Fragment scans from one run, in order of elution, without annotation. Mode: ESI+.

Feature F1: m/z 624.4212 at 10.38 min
#Peak m/z	Int.
189.147	31
218.969	37
226.951	65
234.855	33
311.301	28
340.369	43
352.262	34
352.895	33
362.934	76
380.246	36
420.782	31
430.919	31
461.224	37
494.425	30
503.397	31
521.401	30
561.286	45
592.253	29
607.483	29
621.174	29
621.307	100
622.304	81

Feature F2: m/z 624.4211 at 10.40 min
#Peak m/z	Int.
218.913	25
236.138	28
263.241	26
311.299	36
340.351	22
341.358	29
362.923	25
377.789	27
414.291	29
460.983	29
474.227	26
488.780	22
488.873	27
537.251	25
562.288	58
601.381	25
606.488	32
619.974	22
621.306	100
621.537	22
622.307	85
622.462	33

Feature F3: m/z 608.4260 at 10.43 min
#Peak m/z	Int.
162.911	69
184.888	57
200.954	88
219.134	81
226.950	65
237.127	59
257.035	60
337.932	54
354.284	74
377.897	69
391.282	84
449.904	59
482.464	60
491.459	66
521.574	69
547.286	53
560.271	100
569.467	57
586.436	88
605.412	90
606.425	63
606.905	60

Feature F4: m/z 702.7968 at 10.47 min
#Peak m/z	Int.
158.966	22
226.913	8
226.952	94
227.961	8
228.192	9
261.217	9
292.956	8
362.929	41
430.913	100
431.917	11
432.931	13
433.933	8
435.278	8
467.252	8
494.593	8
498.904	29
499.902	10
550.742	8
566.891	50
568.900	9
630.319	8
699.440	10

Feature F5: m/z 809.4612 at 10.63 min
#Peak m/z	Int.
147.119	42
217.067	37
226.952	53
227.051	61
313.276	52
332.154	35
334.705	44
362.930	49
373.103	57
385.180	39
495.585	40
497.312	58
569.329	74
606.420	42
625.381	43
641.405	48
670.425	47
721.447	100
722.465	76
723.446	47
791.538	51
807.539	62

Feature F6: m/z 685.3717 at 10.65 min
#Peak m/z	Int.
158.970	57
193.121	40
201.130	34
226.952	100
256.101	33
293.134	88
313.271	52
321.168	55
326.910	38
332.832	36
413.262	40
430.914	40
467.653	37
556.804	40
574.967	42
602.583	38
625.807	36
648.420	50
651.917	38
656.331	54
681.488	35
682.373	34

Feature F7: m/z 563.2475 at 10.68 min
#Peak m/z	Int.
135.052	13
142.940	12
158.963	18
226.953	57
294.938	32
362.926	100
430.916	69
433.200	14
435.252	34
447.213	30
448.215	23
461.230	21
462.235	18
473.236	12
507.273	12
517.261	16
535.267	64
535.300	34
536.299	30
560.386	14
561.285	61
561.395	22

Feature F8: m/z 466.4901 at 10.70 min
#Peak m/z	Int.
159.963	88
196.993	45
201.760	65
242.283	100
261.146	47
268.297	51
269.191	63
270.233	46
271.337	81
274.860	75
327.011	48
350.819	45
362.928	70
379.959	49
410.830	54
416.713	73
419.020	63
421.321	47
421.943	47
458.324	53
460.060	48
463.024	47

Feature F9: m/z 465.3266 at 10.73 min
#Peak m/z	Int.
158.967	53
185.136	22
187.010	24
197.947	28
226.954	100
227.958	25
232.109	25
239.115	22
242.287	45
284.820	36
342.839	22
362.347	28
368.833	23
396.323	22
408.787	23
427.288	23
447.338	25
451.765	27
462.361	25
463.170	27
463.314	42
465.321	37

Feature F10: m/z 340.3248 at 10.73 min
#Peak m/z	Int.
125.133	85
190.906	83
196.025	94
204.136	90
235.151	77
239.146	100
289.004	98
297.972	75
301.142	75
338.351	62
338.415	90

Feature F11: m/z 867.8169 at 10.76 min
#Peak m/z	Int.
158.964	7
175.040	6
226.952	13
252.880	8
320.860	7
356.915	6
370.363	5
373.150	6
406.958	5
439.145	5
441.301	8
494.565	100
495.568	35
496.571	11
501.381	5
566.898	5
592.267	7
593.271	9
593.311	6
594.417	6
650.998	5
767.249	5

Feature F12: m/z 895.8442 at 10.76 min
#Peak m/z	Int.
145.101	6
158.966	12
226.953	23
232.907	6
242.930	6
263.038	6
360.338	7
396.339	7
422.876	6
456.856	6
480.560	7
498.901	8
522.596	100
523.603	53
523.683	8
524.605	21
541.218	8
592.812	10
624.762	8
712.604	7
796.384	9
831.549	8

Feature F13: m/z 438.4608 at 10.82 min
#Peak m/z	Int.
134.101	70
162.975	79
163.145	80
214.249	66
285.051	68
301.072	68
301.182	100
315.148	64
329.073	63
329.850	64
369.988	75
371.158	59
408.674	63
436.412	68
438.460	80

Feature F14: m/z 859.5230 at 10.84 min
#Peak m/z	Int.
159.963	7
171.008	6
218.919	8
226.953	21
315.160	6
430.917	7
440.518	6
441.298	100
442.299	51
442.387	6
443.307	13
464.198	6
487.379	6
498.319	7
522.589	6
566.910	6
585.294	7
592.810	8
603.370	7
635.449	7
675.319	6
794.540	6

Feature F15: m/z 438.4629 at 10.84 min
#Peak m/z	Int.
226.949	65
242.286	51
270.323	63
300.996	65
301.176	100
316.156	56
321.858	46
372.162	70
372.819	61
394.811	52
435.382	63
436.325	56
436.396	79

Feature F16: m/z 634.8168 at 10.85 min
#Peak m/z	Int.
128.035	8
158.965	18
226.952	76
275.157	9
294.940	10
362.925	100
363.922	7
367.309	6
395.234	8
430.916	83
431.914	15
432.912	7
498.898	34
561.284	14
562.283	9
566.883	10
569.365	6
628.259	7
631.441	7
631.758	6
632.433	13
632.493	7

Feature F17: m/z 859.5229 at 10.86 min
#Peak m/z	Int.
164.927	6
171.007	7
226.953	12
243.937	6
294.939	11
295.031	6
316.160	7
320.857	10
320.960	8
321.866	7
348.995	6
349.192	7
428.287	7
441.295	100
442.304	36
443.311	8
560.266	7
570.855	11
578.781	8
710.798	7
727.033	8
728.784	6

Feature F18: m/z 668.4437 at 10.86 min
#Peak m/z	Int.
158.964	40
226.950	100
298.914	19
308.159	22
322.863	20
329.239	25
334.883	21
352.835	25
362.927	41
363.917	20
369.199	21
375.213	20
425.885	19
430.919	32
482.766	20
575.253	21
575.764	28
581.280	24
648.192	26
665.301	20
665.373	21
665.737	21

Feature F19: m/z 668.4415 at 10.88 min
#Peak m/z	Int.
107.085	28
111.116	24
158.966	43
226.952	100
253.879	23
291.156	29
320.860	27
348.285	23
362.926	52
368.244	23
397.080	25
423.359	24
430.912	69
453.200	26
533.387	24
589.428	23
597.522	30
606.511	23
652.502	38
665.368	29
665.527	23
666.513	23

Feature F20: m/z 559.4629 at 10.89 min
#Peak m/z	Int.
204.179	51
216.925	47
294.933	43
297.886	49
322.281	42
348.898	44
353.966	51
389.855	47
424.974	46
433.255	48
434.257	47
435.251	83
452.492	42
461.226	73
485.358	42
502.567	43
507.267	57
517.266	53
534.256	93
535.265	100
552.987	51
557.416	87

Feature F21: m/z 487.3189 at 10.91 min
#Peak m/z	Int.
201.169	100
211.054	59
216.917	56
217.076	56
226.955	73
230.924	81
303.006	83
343.026	83
362.923	56
377.302	63
422.216	67
445.326	73
448.269	39
449.342	45
460.188	72
467.364	58
480.350	89
484.442	58
485.351	88

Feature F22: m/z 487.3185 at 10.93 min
#Peak m/z	Int.
158.967	61
172.110	71
200.870	81
207.188	68
216.919	73
226.949	100
249.084	61
285.061	61
336.934	63
352.887	81
378.331	69
415.904	63
416.298	77
420.296	66
440.538	61
446.339	63
448.253	65
468.341	76
471.789	61
478.785	87
484.330	69
485.761	69

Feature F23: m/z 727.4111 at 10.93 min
#Peak m/z	Int.
142.942	7
158.964	13
190.144	8
294.113	9
306.997	7
355.198	7
388.845	7
404.928	7
441.293	12
447.349	8
456.835	8
531.358	7
541.411	7
557.325	8
562.463	7
641.938	8
660.802	7
685.436	100
685.996	7
686.438	33
687.436	26
725.662	11

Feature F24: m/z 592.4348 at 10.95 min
#Peak m/z	Int.
123.033	25
142.937	24
158.965	25
161.950	23
164.925	25
184.890	67
221.147	24
222.162	26
252.880	27
263.160	100
320.868	34
388.850	23
456.842	52
524.822	37
551.378	23
552.372	35
555.310	31
586.913	25
589.392	69
589.436	49
590.422	47
590.461	53

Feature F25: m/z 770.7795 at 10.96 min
#Peak m/z	Int.
123.113	10
158.968	36
226.953	100
227.959	13
291.187	10
294.942	11
336.923	9
354.198	17
362.926	21
414.680	10
430.911	20
498.903	26
499.327	13
566.892	21
634.862	16
655.001	13
704.761	10
705.616	11
727.471	14
727.514	11
728.483	18
767.491	12

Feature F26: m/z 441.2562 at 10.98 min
#Peak m/z	Int.
306.896	4
438.503	100
439.507	49

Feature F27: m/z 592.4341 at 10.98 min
#Peak m/z	Int.
146.134	53
184.889	96
283.259	53
286.245	62
288.899	70
307.265	63
320.860	93
347.257	100
385.172	56
409.161	64
435.730	76
441.295	56
456.828	80
458.371	53
458.854	61
470.247	56
522.456	65
578.298	55
589.387	64
589.461	53
589.931	71
590.395	58

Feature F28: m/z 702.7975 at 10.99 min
#Peak m/z	Int.
126.939	7
130.086	8
142.946	8
158.963	29
226.950	65
303.231	8
321.166	7
362.930	13
375.730	8
392.303	8
419.319	7
430.914	100
444.869	7
463.238	7
466.530	7
491.490	7
498.901	21
522.611	13
566.892	16
569.383	35
587.058	9
636.409	11

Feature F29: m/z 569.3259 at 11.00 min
#Peak m/z	Int.
158.962	7
200.952	6
226.953	100
227.954	13
259.024	9
294.940	23
296.257	17
297.259	6
361.261	6
362.925	61
364.933	7
430.915	24
443.082	7
518.986	7
530.533	11
534.490	17
545.895	5
552.499	24
553.500	13
556.015	5
567.360	6
567.390	5

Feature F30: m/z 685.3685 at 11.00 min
#Peak m/z	Int.
148.027	28
247.093	28
264.139	26
265.279	32
285.179	32
312.282	29
323.157	25
343.137	25
388.366	28
420.880	27
441.291	27
530.770	29
609.310	27
615.471	32
619.361	26
619.444	38
647.250	25
681.432	27
682.517	100
683.472	28
683.542	40
683.643	74

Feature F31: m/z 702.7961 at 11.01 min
#Peak m/z	Int.
156.991	8
158.964	26
200.949	8
217.132	8
226.952	100
260.227	8
277.145	7
362.926	30
367.904	10
380.184	8
400.276	8
430.913	56
430.998	9
441.297	9
566.887	19
569.378	22
570.366	8
570.406	7
634.874	13
699.527	11
700.478	8
700.753	8

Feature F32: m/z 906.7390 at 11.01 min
#Peak m/z	Int.
167.035	9
226.951	100
247.128	9
362.929	14
377.167	9
430.912	30
441.299	54
494.562	16
570.380	10
623.288	10
624.265	12
625.268	15
634.875	15
635.869	13
662.300	14
689.771	9
702.860	11
754.948	9
770.856	26
806.764	10
887.586	9
904.583	16

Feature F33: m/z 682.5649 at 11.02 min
#Peak m/z	Int.
134.997	53
226.949	59
261.114	62
261.207	58
263.126	100
272.256	54
282.283	90
283.280	65
297.275	56
346.782	61
355.161	57
362.931	61
377.178	54
485.236	53
515.347	57
566.446	56
575.287	70
594.261	67
595.285	72
619.524	58
679.588	79
680.575	82

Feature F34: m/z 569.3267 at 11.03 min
#Peak m/z	Int.
46.965	7
158.964	18
226.953	94
227.951	10
255.150	6
261.040	7
294.942	33
296.263	11
352.806	9
355.293	6
362.925	100
363.927	19
430.914	54
431.916	15
457.261	9
498.913	8
534.489	8
550.500	8
552.498	9
566.595	12
566.749	8
567.417	6

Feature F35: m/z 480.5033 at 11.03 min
#Peak m/z	Int.
90.976	6
163.153	6
171.005	6
184.887	6
206.035	6
241.921	6
242.937	7
256.260	6
256.295	7
270.322	6
282.309	6
343.259	7
366.771	7
388.331	6
408.328	6
415.017	7
419.245	6
441.298	100
441.374	8
442.303	49
443.896	5
462.502	5

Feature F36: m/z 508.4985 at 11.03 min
#Peak m/z	Int.
123.117	18
151.148	23
161.130	17
192.938	15
199.094	15
214.212	17
219.066	20
226.955	16
256.263	41
256.299	20
257.278	18
263.836	15
270.332	17
284.291	18
316.808	20
319.229	15
401.790	16
405.317	18
408.783	15
441.297	100
441.835	15
442.298	24

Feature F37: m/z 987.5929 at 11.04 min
#Peak m/z	Int.
158.966	6
170.995	5
189.114	5
226.951	20
242.925	6
342.219	6
362.957	6
370.279	6
408.248	5
441.216	5
441.297	100
442.300	35
457.258	6
463.857	5
499.239	5
525.816	5
569.378	51
570.381	25
585.212	6
621.200	5
649.424	5
742.693	7

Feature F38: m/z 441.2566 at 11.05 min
#Peak m/z	Int.
226.949	5
315.156	11
371.160	6
438.503	100
439.381	7
439.507	50

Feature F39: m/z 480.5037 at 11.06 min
#Peak m/z	Int.
54.962	5
137.056	5
226.949	9
228.231	5
228.282	8
243.934	6
285.303	5
301.190	5
315.160	4
316.164	7
331.088	5
352.297	4
418.222	7
440.877	6
441.298	100
442.298	33
443.359	5
478.152	4
478.446	5

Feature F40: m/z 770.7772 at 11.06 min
#Peak m/z	Int.
90.979	8
122.075	10
158.967	24
183.992	7
195.204	7
223.171	9
226.952	100
227.956	14
258.928	7
294.935	12
362.924	17
375.140	7
430.916	14
498.905	26
498.963	7
566.890	14
634.880	23
702.867	12
704.623	17
705.615	14
727.479	8
728.478	13

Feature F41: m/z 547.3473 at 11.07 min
#Peak m/z	Int.
99.073	7
124.084	4
142.937	5
143.006	5
152.878	5
165.023	5
185.890	4
193.013	60
194.018	11
242.934	5
248.127	7
263.099	5
305.141	100
306.144	19
307.140	6
307.367	5
311.934	5
323.148	14
324.160	8
481.319	5
544.491	6
545.371	15

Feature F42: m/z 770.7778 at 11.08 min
#Peak m/z	Int.
65.072	6
133.071	5
158.964	14
226.952	100
227.954	10
362.928	22
419.966	7
430.911	41
441.298	7
498.899	42
566.891	26
569.379	7
570.382	6
634.871	25
637.424	7
702.862	13
704.615	29
706.437	6
727.490	7
728.473	9
729.511	7
768.617	6

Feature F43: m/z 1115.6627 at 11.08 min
#Peak m/z	Int.
226.953	24
231.103	5
362.929	9
430.918	6
434.900	5
441.298	5
457.257	7
468.247	6
563.288	5
566.880	10
569.379	100
570.380	42
571.377	14
572.394	7
587.405	9
612.419	5
625.368	5
840.847	5
872.810	5
877.215	5
944.358	5
976.484	5

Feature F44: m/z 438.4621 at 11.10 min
#Peak m/z	Int.
226.952	36
234.258	45
238.152	39
298.250	35
309.727	39
315.158	100
316.162	61
317.148	42
317.368	34
331.693	34
333.712	38
340.076	34
355.371	36
365.990	34
367.759	34
381.929	34
402.214	36
404.913	40
410.225	45
412.118	36
417.120	40
417.282	35

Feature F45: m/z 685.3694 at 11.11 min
#Peak m/z	Int.
104.988	42
132.007	48
165.160	47
226.957	40
242.255	40
245.226	45
249.182	45
254.279	39
283.284	42
300.290	68
320.881	42
328.251	45
375.248	42
472.841	44
561.412	42
570.387	67
574.509	40
619.360	98
664.627	100
682.507	56
682.634	81
683.650	81

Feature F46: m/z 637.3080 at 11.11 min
#Peak m/z	Int.
158.967	18
180.141	9
226.951	46
264.204	11
315.216	9
341.792	10
346.132	8
362.926	43
364.945	9
430.917	31
438.232	10
474.743	9
498.896	11
523.486	8
569.380	100
570.389	31
571.382	15
634.414	17
635.306	12
635.426	9
635.558	11
635.695	9

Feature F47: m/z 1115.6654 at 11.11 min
#Peak m/z	Int.
158.963	5
170.839	5
200.947	5
226.953	25
242.922	5
292.204	5
294.936	5
363.933	5
404.901	6
430.916	16
431.912	6
457.256	8
498.910	5
566.888	14
569.379	100
570.383	37
571.393	20
572.398	5
698.429	5
702.391	6
705.417	5
783.344	6

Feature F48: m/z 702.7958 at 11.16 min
#Peak m/z	Int.
158.966	39
172.908	12
226.950	100
227.952	9
279.164	10
286.859	13
294.942	12
362.926	28
430.915	83
431.842	10
447.245	13
462.254	10
498.900	28
566.890	14
569.376	22
636.413	26
636.422	17
637.513	11
669.461	10
670.487	12
685.418	10
694.442	15

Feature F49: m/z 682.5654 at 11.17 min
#Peak m/z	Int.
249.154	53
254.244	54
263.127	67
265.262	64
282.280	89
283.280	58
344.226	59
358.233	57
359.228	76
365.807	59
479.247	82
530.248	58
545.398	57
569.391	80
570.390	58
572.388	62
621.413	67
641.445	57
664.628	92
666.596	82
679.575	100
680.450	78

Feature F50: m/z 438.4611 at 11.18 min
#Peak m/z	Int.
60.040	40
188.176	44
194.992	33
201.226	30
204.968	32
214.249	35
216.938	41
253.873	42
268.734	36
270.312	32
286.896	33
290.922	32
315.157	74
327.033	30
356.201	42
371.165	100
372.171	52
373.176	31
376.425	32
395.337	31
435.339	30
436.363	34

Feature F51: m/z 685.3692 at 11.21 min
#Peak m/z	Int.
110.057	24
194.196	22
202.105	23
226.950	70
248.159	21
263.129	23
265.958	23
273.239	23
386.271	22
408.208	24
427.275	25
430.914	37
493.333	23
514.887	23
551.376	27
578.371	24
617.119	22
682.380	39
682.539	22
682.632	96
683.438	34
683.630	100

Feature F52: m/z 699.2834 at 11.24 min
#Peak m/z	Int.
147.055	11
158.966	14
203.000	10
226.952	77
277.179	11
289.188	20
312.293	11
356.990	11
361.094	10
362.930	25
430.916	100
444.136	15
446.140	11
446.310	11
499.915	13
566.898	14
598.407	11
627.288	17
629.293	23
629.330	20
636.409	13
669.454	10

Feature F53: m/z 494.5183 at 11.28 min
#Peak m/z	Int.
158.963	32
201.144	11
216.061	11
226.245	10
226.952	100
242.292	22
270.320	13
362.930	17
363.790	15
401.743	14
408.788	10
428.194	10
430.904	13
453.788	10
456.129	10
492.497	12
492.546	24

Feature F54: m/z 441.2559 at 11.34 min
#Peak m/z	Int.
214.251	6
242.278	6
256.139	8
278.078	7
281.210	7
311.941	6
315.165	7
363.310	6
371.153	8
411.791	6
415.317	6
433.913	6
437.225	6
438.290	10
438.405	6
438.502	100
439.379	7
439.505	61

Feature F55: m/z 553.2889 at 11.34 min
#Peak m/z	Int.
142.937	5
282.294	5
335.273	4
441.222	17
442.224	7
442.283	5
453.776	4
497.278	100
498.281	35
499.282	12
508.549	9
550.623	7
551.356	9
551.630	7

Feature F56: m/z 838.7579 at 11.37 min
#Peak m/z	Int.
158.962	18
226.951	100
294.943	12
294.970	9
295.948	10
302.123	9
353.262	9
358.259	11
362.927	9
430.858	10
430.911	28
498.901	11
566.892	38
634.870	14
702.861	17
704.509	17
704.620	9
705.620	13
707.345	14
770.877	11
773.088	9
836.547	13

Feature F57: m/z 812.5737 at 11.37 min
#Peak m/z	Int.
146.124	7
158.961	8
182.045	7
226.950	14
263.126	6
322.184	8
394.347	100
395.350	54
424.451	8
459.792	6
499.319	6
521.484	6
604.857	6
612.538	6
677.525	7
678.594	8
679.602	8
680.460	7
752.554	6
809.527	14
810.740	6
811.073	7

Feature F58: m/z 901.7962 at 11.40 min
#Peak m/z	Int.
101.102	12
226.952	100
227.135	12
362.917	19
394.346	69
395.352	33
396.350	16
508.542	57
509.567	18
520.241	14
563.248	16
565.250	16
581.275	26
607.245	15
622.292	12
623.279	26
625.270	12
634.881	13
702.868	13
704.498	13
770.836	15
899.708	13

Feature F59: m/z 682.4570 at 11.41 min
#Peak m/z	Int.
146.124	56
158.962	40
226.951	58
252.881	33
263.128	100
275.162	54
289.183	31
315.193	40
347.223	31
394.352	37
584.437	31
587.402	38
605.415	78
606.414	49
620.521	53
662.798	31
664.505	56
678.598	62
679.466	38
679.595	94
680.433	37
680.613	57

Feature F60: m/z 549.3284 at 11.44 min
#Peak m/z	Int.
142.941	52
188.944	50
193.013	58
224.124	43
230.927	56
296.342	44
305.137	77
306.143	44
344.240	46
377.232	67
385.192	44
442.236	49
464.516	100
466.362	47
477.292	43
497.275	83
498.283	43
507.981	57
508.546	82
547.319	62
547.389	56
547.443	52

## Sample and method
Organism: Cyanobacteria
Instrument: maXis
Preparation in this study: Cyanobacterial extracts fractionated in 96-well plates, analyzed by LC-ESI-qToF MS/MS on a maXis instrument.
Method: LC-ESI-qToF MS/MS, maXis
Data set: Cyanobacteria
